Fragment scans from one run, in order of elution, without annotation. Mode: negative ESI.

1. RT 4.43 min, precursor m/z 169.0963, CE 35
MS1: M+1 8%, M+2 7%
• 50.9034 — 17
• 57.0798 — 20
• 58.0282 — 21
• 71.0120 — 75
• 77.9748 — 19
• 94.9791 — 38
• 97.8633 — 20
• 125.0953 — 77
• 130.0857 — 124
• 140.0699 — 27
• 142.1221 — 37
• 142.8765 — 22
• 165.0132 — 22
• 169.0964 — 999

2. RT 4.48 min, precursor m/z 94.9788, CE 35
• 76.9683 — 999
• 94.9788 — 575

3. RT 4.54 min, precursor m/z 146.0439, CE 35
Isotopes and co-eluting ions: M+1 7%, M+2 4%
• 61.9867 — 999
• 85.0278 — 22
• 87.0070 — 24
• 120.0648 — 22
• 129.0177 — 11

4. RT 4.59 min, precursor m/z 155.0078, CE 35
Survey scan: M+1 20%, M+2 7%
• 110.9894 — 11
• 111.0182 — 999
• 111.0504 — 13
• 112.0216 — 100
• 155.0087 — 14

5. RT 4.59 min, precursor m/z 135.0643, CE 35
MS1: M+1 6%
• 55.0173 — 56
• 55.0200 — 16
• 63.9608 — 85
• 64.9685 — 25
• 69.0329 — 105
• 71.0121 — 72
• 73.0276 — 25
• 75.0070 — 31
• 79.9555 — 22
• 80.0600 — 17
• 85.0278 — 159
• 87.0231 — 17
• 87.0434 — 999
• 88.0468 — 28
• 90.9696 — 35
• 92.0237 — 704
• 93.0268 — 27
• 94.9791 — 30
• 103.0380 — 27
• 109.9402 — 303
• 135.0644 — 124

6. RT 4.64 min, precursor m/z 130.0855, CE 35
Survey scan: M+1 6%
• 130.0402 — 24
• 130.0510 — 8
• 130.0594 — 5
• 130.0855 — 999
• 130.1247 — 16

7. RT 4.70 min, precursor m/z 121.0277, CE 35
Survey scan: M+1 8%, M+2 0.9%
• 59.0120 — 35
• 89.9885 — 31
• 93.0327 — 117
• 94.9911 — 53
• 121.0276 — 999

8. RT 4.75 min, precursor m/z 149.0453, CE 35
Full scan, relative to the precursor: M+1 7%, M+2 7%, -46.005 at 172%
• 59.9047 — 294
• 75.0072 — 538
• 76.0297 — 538
• 100.0387 — 529
• 101.0419 — 380
• 105.0641 — 441
• 106.0629 — 288
• 122.9736 — 564
• 137.8176 — 312
• 149.0448 — 999

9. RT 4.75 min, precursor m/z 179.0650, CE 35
• 68.9489 — 106
• 79.9559 — 190
• 80.9635 — 999
• 119.0484 — 219
• 124.0055 — 160
• 135.0442 — 207
• 137.0336 — 204
• 163.0395 — 179

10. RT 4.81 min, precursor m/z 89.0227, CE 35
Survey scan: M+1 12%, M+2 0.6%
• 55.0592 — 7
• 55.9259 — 6
• 70.9182 — 6
• 71.0122 — 24
• 71.9119 — 7
• 87.0070 — 20
• 89.0227 — 999

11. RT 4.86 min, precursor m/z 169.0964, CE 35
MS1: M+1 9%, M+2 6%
• 68.0126 — 26
• 71.0120 — 73
• 81.9516 — 27
• 82.0726 — 23
• 104.9473 — 22
• 125.0952 — 63
• 169.0963 — 999

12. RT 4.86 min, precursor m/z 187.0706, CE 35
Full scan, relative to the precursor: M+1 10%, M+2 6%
• 58.0282 — 286
• 76.0806 — 22
• 76.9917 — 22
• 78.0375 — 22
• 83.0598 — 32
• 96.0940 — 24
• 101.0700 — 69
• 102.0541 — 53
• 109.0392 — 37
• 115.0189 — 91
• 125.0349 — 29
• 125.0701 — 999
• 125.0954 — 68
• 127.0493 — 770
• 128.0331 — 155
• 143.0697 — 33
• 143.0801 — 52
• 145.0600 — 747
• 148.0421 — 116
• 169.0603 — 160
• 169.0721 — 23
• 187.0706 — 248

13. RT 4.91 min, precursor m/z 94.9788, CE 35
• 76.9683 — 999
• 94.9788 — 629

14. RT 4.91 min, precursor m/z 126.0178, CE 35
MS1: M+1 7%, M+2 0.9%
• 57.0329 — 194
• 58.9923 — 999
• 67.0171 — 356
• 68.9941 — 986
• 82.0282 — 289
• 83.0311 — 83
• 84.0347 — 130
• 85.0277 — 164

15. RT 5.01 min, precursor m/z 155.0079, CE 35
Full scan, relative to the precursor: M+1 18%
• 72.9915 — 14
• 84.0073 — 28
• 93.0440 — 30
• 109.0389 — 120
• 110.9866 — 16
• 111.0182 — 999
• 111.0472 — 12
• 112.0216 — 112
• 137.0334 — 43
• 137.9813 — 41
• 155.0082 — 51

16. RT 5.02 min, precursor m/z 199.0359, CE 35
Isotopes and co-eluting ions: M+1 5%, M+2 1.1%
• 58.9922 — 13
• 62.9625 — 979
• 68.9941 — 12
• 78.9574 — 12
• 80.9729 — 279
• 128.9949 — 59
• 199.0358 — 999

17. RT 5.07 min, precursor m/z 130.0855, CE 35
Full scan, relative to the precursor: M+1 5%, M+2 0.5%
• 59.0234 — 11
• 86.0594 — 7
• 87.0430 — 6
• 88.0388 — 5
• 112.0386 — 8
• 130.0854 — 999

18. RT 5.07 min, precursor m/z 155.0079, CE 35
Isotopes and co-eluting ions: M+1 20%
• 59.9837 — 188
• 62.9085 — 89
• 67.9742 — 100
• 70.0282 — 241
• 86.0225 — 115
• 90.9697 — 124
• 112.0214 — 425
• 113.0249 — 626
• 113.0339 — 353
• 113.0590 — 999
• 115.9287 — 100
• 126.0588 — 102

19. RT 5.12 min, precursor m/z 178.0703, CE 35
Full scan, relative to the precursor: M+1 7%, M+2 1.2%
• 59.9837 — 17
• 60.9915 — 999
• 116.0699 — 64
• 160.0601 — 14

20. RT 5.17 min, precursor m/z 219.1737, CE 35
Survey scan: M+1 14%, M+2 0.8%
• 219.0797 — 9
• 219.1158 — 8
• 219.1738 — 999
• 219.2589 — 12

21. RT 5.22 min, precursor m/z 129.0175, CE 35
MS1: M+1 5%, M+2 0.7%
• 55.0174 — 25
• 57.0330 — 397
• 58.9922 — 320
• 67.0172 — 999
• 68.0207 — 29
• 68.9939 — 237
• 71.0121 — 44
• 73.0276 — 19
• 83.0121 — 60
• 83.8970 — 18
• 85.0277 — 184
• 119.8900 — 20
• 129.0167 — 87

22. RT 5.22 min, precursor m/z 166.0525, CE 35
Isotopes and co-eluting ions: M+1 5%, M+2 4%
• 68.9940 — 60
• 79.9351 — 5
• 79.9556 — 363
• 80.9635 — 25
• 166.0524 — 999

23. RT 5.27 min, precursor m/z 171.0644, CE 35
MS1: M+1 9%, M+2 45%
• 58.0281 — 122
• 59.0122 — 35
• 68.9965 — 90
• 70.0282 — 54
• 71.0120 — 94
• 73.0276 — 29
• 73.0315 — 26
• 76.9679 — 28
• 83.0121 — 91
• 87.0067 — 49
• 87.0545 — 47
• 94.9789 — 31
• 96.0072 — 70
• 99.0071 — 54
• 101.0703 — 39
• 111.0072 — 158
• 111.0133 — 29
• 111.0549 — 137
• 111.0795 — 43
• 112.9859 — 42
• 113.0340 — 64
• 114.0177 — 131
• 127.0495 — 68
• 129.0175 — 90
• 129.0903 — 92
• 131.0438 — 80
• 154.9456 — 999
• 155.0442 — 296
• 155.9450 — 105

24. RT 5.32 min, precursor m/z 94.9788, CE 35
• 76.9683 — 999
• 94.9788 — 632

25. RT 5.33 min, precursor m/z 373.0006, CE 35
• 57.0329 — 18
• 62.9625 — 201
• 80.9728 — 30
• 85.0276 — 34
• 111.0068 — 17
• 129.0174 — 112
• 180.9417 — 16
• 198.9523 — 142
• 199.0358 — 999
• 199.1194 — 10
• 216.9630 — 28
• 266.9787 — 17

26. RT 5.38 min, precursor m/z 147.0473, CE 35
• 57.0328 — 468
• 59.0123 — 560
• 67.0173 — 368
• 70.0279 — 105
• 71.0122 — 999
• 72.9913 — 197
• 73.9426 — 86
• 74.0229 — 420
• 75.0069 — 774
• 75.0265 — 146
• 83.0118 — 132
• 85.0278 — 662
• 87.0071 — 708
• 117.0371 — 241
• 118.0391 — 142
• 120.0646 — 129
• 127.0575 — 111
• 129.0179 — 526
• 129.8808 — 96

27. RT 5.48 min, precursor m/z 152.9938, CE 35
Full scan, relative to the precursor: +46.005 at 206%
• 52.9819 — 140
• 59.0118 — 170
• 73.0643 — 162
• 80.9731 — 500
• 84.0074 — 270
• 109.0391 — 837
• 111.0183 — 999
• 116.0698 — 212
• 117.1001 — 170
• 137.0339 — 272

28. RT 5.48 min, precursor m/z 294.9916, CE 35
• 57.0332 — 26
• 72.9402 — 25
• 83.0121 — 180
• 85.0277 — 29
• 111.0070 — 882
• 111.0360 — 31
• 120.9752 — 530
• 129.0174 — 255
• 138.9857 — 798
• 144.9952 — 134
• 155.0138 — 999
• 160.9900 — 36
• 166.0531 — 38
• 170.9915 — 44
• 181.0420 — 29
• 188.9847 — 396
• 189.0008 — 59
• 232.9916 — 480
• 251.0036 — 40
• 252.2726 — 32

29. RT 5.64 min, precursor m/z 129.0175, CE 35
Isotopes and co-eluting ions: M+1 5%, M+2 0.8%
• 52.9443 — 22
• 55.0173 — 31
• 57.0330 — 534
• 58.9923 — 277
• 67.0173 — 999
• 68.9941 — 234
• 83.0119 — 70
• 85.0278 — 204
• 99.0068 — 30
• 107.1263 — 28
• 115.0246 — 27
• 118.8382 — 25
• 119.8806 — 29
• 129.0175 — 98

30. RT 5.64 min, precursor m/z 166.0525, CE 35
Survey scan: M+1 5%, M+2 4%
• 68.9941 — 58
• 79.9556 — 360
• 80.9634 — 36
• 122.9657 — 9
• 166.0525 — 999

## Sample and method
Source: Mus musculus
Acquired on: Thermo Q Exactive Orbitrap
Study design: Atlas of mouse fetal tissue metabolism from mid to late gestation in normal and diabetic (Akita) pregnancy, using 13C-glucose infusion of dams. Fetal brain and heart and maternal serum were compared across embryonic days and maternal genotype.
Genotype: wild type dam
Time: embryonic day 12
Treatment: 13C-glucose infusion of dam for 3 hours
Health: normal pregnancy (euglycemic)
Material: fetal brain
Project: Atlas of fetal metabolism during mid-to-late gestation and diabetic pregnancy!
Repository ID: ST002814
